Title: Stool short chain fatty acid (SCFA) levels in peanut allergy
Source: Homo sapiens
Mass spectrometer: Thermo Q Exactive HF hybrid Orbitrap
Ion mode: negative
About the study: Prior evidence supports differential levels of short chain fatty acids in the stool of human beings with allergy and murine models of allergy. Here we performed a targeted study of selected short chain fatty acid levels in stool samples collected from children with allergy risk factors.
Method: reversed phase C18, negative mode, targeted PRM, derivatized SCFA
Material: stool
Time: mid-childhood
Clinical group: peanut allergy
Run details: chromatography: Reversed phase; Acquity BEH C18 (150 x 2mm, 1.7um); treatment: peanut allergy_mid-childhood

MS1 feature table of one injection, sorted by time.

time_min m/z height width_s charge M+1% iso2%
10.10 246.164 7.4e3 2 - - -
10.10 227.042 1.2e4 3 - - -
10.10 349.029 1.1e4 8 - - -
10.10 234.912 1.0e4 10 - - -
10.10 442.895 7.6e3 10 - - -
10.10 257.022 7.5e3 3 - - -
10.11 409.031 8.1e3 14 - - -
10.11 166.014 8.7e3 13 - - -
10.11 314.874 6.8e3 2 - - -
10.11 392.005 1.1e4 32 - - -
10.11 199.001 8.3e3 4 - - -
10.12 264.057 2.2e4 3 - - -
10.12 162.839 8.2e3 1 - - -
10.12 208.073 7.3e3 3 - - -
10.12 434.992 1.0e4 18 - - -
10.12 482.206 1.0e4 2 - - -
10.12 232.935 9.7e3 7 - - -
10.12 374.015 9.3e3 6 - - -
10.12 302.992 8.6e3 2 - - -
10.12 459.048 7.1e3 2 - - -
10.13 326.017 1.2e4 10 - - -
10.13 308.917 9.5e3 44 - - -
10.13 329.007 8.2e3 5 - - -
10.13 239.998 8.0e3 2 - - -
10.13 269.002 7.9e3 3 - - -
10.13 367.060 7.5e3 7 - - -
10.13 349.050 7.1e3 3 - - -
10.14 234.934 9.4e3 17 - - -
10.14 169.086 7.9e3 1 - - -
10.14 242.176 7.7e3 7 - - -
10.14 443.866 7.6e3 7 - - -
10.14 174.998 7.3e3 1 - - -
10.14 229.145 2.7e4 4 - - -
10.14 163.941 8.5e3 13 - - -
10.14 325.029 7.7e3 2 - - -
10.15 312.001 1.7e4 14 - - -
10.15 235.862 1.6e4 4 - - -
10.15 207.005 7.4e3 2 - - -
10.15 174.915 6.5e3 1 - - -
10.15 250.888 1.3e4 50 - - -
10.15 299.017 1.1e4 29 - - -
10.15 424.012 7.1e3 2 - - -
10.15 219.009 6.9e3 3 - - -
10.16 285.127 1.3e4 8 - - -
10.16 342.984 1.1e4 11 - - -
10.16 330.900 9.4e3 2 - - -
10.16 299.012 8.1e3 4 - - -
10.16 216.937 7.3e3 3 - - -
10.16 361.014 7.0e3 2 - - -
10.16 187.018 1.0e4 4 - - -
10.16 286.993 9.6e3 25 - - -
10.17 301.058 1.0e4 3 - - -
10.17 196.947 8.9e3 5 - - -
10.17 328.987 8.9e3 8 - - -
10.17 475.023 8.7e3 7 - - -
10.17 292.987 2.8e4 34 - - -
10.17 159.893 1.1e4 5 - - -
10.17 429.001 9.8e3 31 - - -
10.17 315.064 7.6e3 5 - - -
10.17 281.006 1.6e4 48 - - -
10.17 466.998 9.4e3 7 - - -
10.17 473.006 8.4e3 4 - - -
10.17 415.002 6.8e3 3 - - -
10.18 235.991 1.8e4 10 - - -
10.18 208.984 1.2e4 13 - - -
10.18 379.004 9.8e3 21 - - -
10.18 304.916 9.1e3 2 - - -
10.18 281.042 9.3e3 5 - - -
10.18 219.845 7.9e3 2 - - -
10.18 215.129 7.0e3 3 - - -
10.19 375.029 7.4e3 4 - - -
10.19 185.027 6.8e3 2 - - -
10.19 237.113 1.2e4 4 - - -
10.19 205.087 9.3e3 5 - - -
10.19 174.926 8.1e3 6 - - -
10.20 229.874 1.0e4 2 - - -
10.20 165.055 9.6e3 8 - - -
10.20 199.002 8.0e3 2 - - -
10.20 271.038 8.2e3 8 - - -
10.21 362.970 1.3e4 4 - - -
10.21 265.951 8.5e3 1 - - -
10.21 257.026 7.9e3 5 - - -
10.21 262.996 1.6e4 31 - - -
10.21 174.997 8.5e3 2 - - -
10.21 375.878 8.1e3 6 - - -
10.21 261.017 7.8e3 8 - - -
10.21 327.006 7.0e3 2 - - -
10.21 461.044 7.7e3 3 - - -
10.21 361.050 6.5e3 3 - - -
10.22 482.205 1.1e4 2 - - -
10.22 377.045 1.1e4 44 - - -
10.22 159.981 8.4e3 3 - - -
10.22 294.986 8.1e3 4 - - -
10.22 229.901 7.8e3 3 - - -
10.22 184.889 7.7e3 7 - - -
10.22 245.005 1.1e4 19 - - -
10.22 265.068 9.3e3 3 - - -
10.23 409.051 9.7e3 19 - - -
10.23 229.874 8.7e3 6 - - -
10.23 172.830 7.9e3 6 - - -
10.23 356.024 7.8e3 3 - - -
10.24 366.984 1.0e4 20 - - -
10.24 286.993 9.7e3 1 - - -
10.24 293.023 9.4e3 14 - - -
10.24 461.008 9.1e3 22 - - -
10.24 374.014 8.4e3 2 - - -
10.24 407.035 8.2e3 2 - - -
10.24 330.900 7.7e3 2 - - -
10.24 475.023 7.7e3 3 - - -
10.24 379.020 7.5e3 2 - - -
10.24 196.984 7.0e3 2 - - -
10.24 161.035 2.4e4 3 - - -
10.24 235.862 1.9e4 13 - - -
10.24 207.005 8.3e3 3 - - -
10.25 459.048 8.5e3 4 - - -
10.25 159.893 8.1e3 3 - - -
10.25 257.022 7.7e3 2 - - -
10.25 179.012 6.2e3 2 - - -
10.25 375.240 1.0e4 2 - - -
10.25 415.058 8.3e3 5 - - -
10.25 327.028 7.7e3 5 - - -
10.25 163.941 6.5e3 2 - - -
10.26 396.995 9.3e3 3 - - -
10.26 309.018 8.5e3 10 - - -
10.26 322.887 7.3e3 3 - - -
10.26 250.145 6.4e3 3 - - -
10.26 174.998 1.0e4 8 - - -
10.26 445.149 8.3e3 3 - - -
10.26 242.990 8.3e3 15 - - -
10.26 185.027 7.7e3 3 - - -
10.27 160.892 9.4e3 12 - - -
10.27 291.028 8.9e3 30 - - -
10.27 265.890 8.0e3 7 - - -
10.27 424.012 7.9e3 3 - - -
10.28 217.963 1.8e4 3 - - -
10.28 193.932 1.2e4 45 - - -
10.28 232.935 1.2e4 7 - - -
10.28 368.890 1.1e4 24 - - -
10.28 447.010 6.8e3 3 - - -
10.28 318.093 2.5e4 3 - - -
10.28 425.026 9.7e3 8 - - -
10.28 406.021 8.9e3 24 - - -
10.28 159.981 8.7e3 2 - - -
10.28 267.909 7.5e3 16 - - -
10.28 230.987 7.3e3 3 - - -
10.28 218.905 6.8e3 1 - - -
10.29 352.989 1.0e4 33 - - -
10.29 356.980 9.6e3 9 - - -
10.29 229.901 8.7e3 2 - - -
10.29 317.831 8.3e3 4 - - -
10.29 207.005 7.9e3 1 - - -
10.29 174.914 7.9e3 7 - - -
10.29 312.990 9.3e3 6 - - -
10.29 293.023 9.0e3 4 - - -
10.29 248.980 8.6e3 2 - - -
10.29 185.003 8.3e3 2 - - -
10.29 461.044 7.4e3 6 - - -
10.29 272.899 6.6e3 3 - - -
10.29 425.007 6.4e3 3 - - -
10.30 166.050 2.3e4 13 - - -
10.30 396.892 1.1e4 39 - - -
10.30 212.997 1.1e4 5 - - -
10.30 356.831 1.1e4 23 - - -
10.30 361.014 8.8e3 7 - - -
10.30 369.121 2.8e4 3 - - -
10.30 324.119 1.5e4 3 - - -
10.30 315.074 9.3e3 2 - - -
10.30 203.844 9.2e3 4 - - -
10.31 446.907 1.0e4 15 - - -
10.31 367.060 9.2e3 3 - - -
10.31 236.979 7.8e3 2 - - -
10.31 286.993 8.0e3 2 - - -
10.31 193.926 7.8e3 9 - - -
10.32 429.001 9.5e3 6 - - -
10.32 372.995 9.3e3 7 - - -
10.32 264.935 8.2e3 5 - - -
10.32 235.990 1.8e4 5 - - -
10.32 289.008 7.2e3 1 - - -
10.32 212.998 1.1e4 5 - - -
10.32 393.000 8.8e3 8 - - -
10.32 215.014 8.7e3 2 - - -
10.32 394.976 8.3e3 7 - - -
10.33 325.030 9.8e3 8 - - -
10.33 169.008 6.3e3 2 - - -
10.33 228.903 1.0e4 25 - - -
10.33 196.947 8.4e3 10 - - -
10.33 163.941 6.5e3 2 - - -
10.33 397.051 6.4e3 2 - - -
10.34 153.868 1.0e4 15 - - -
10.34 327.974 1.0e4 6 - - -
10.34 328.987 8.6e3 6 - - -
10.34 442.895 8.6e3 8 - - -
10.34 271.038 7.6e3 6 - - -
10.35 361.014 9.7e3 2 - - -
10.35 285.037 8.3e3 5 - - -
10.35 330.900 8.0e3 6 - - -
10.35 469.014 7.7e3 3 - - -
10.35 251.032 1.1e4 52 - - -
10.35 324.989 7.9e3 4 - - -
10.35 459.048 9.9e3 3 - - -
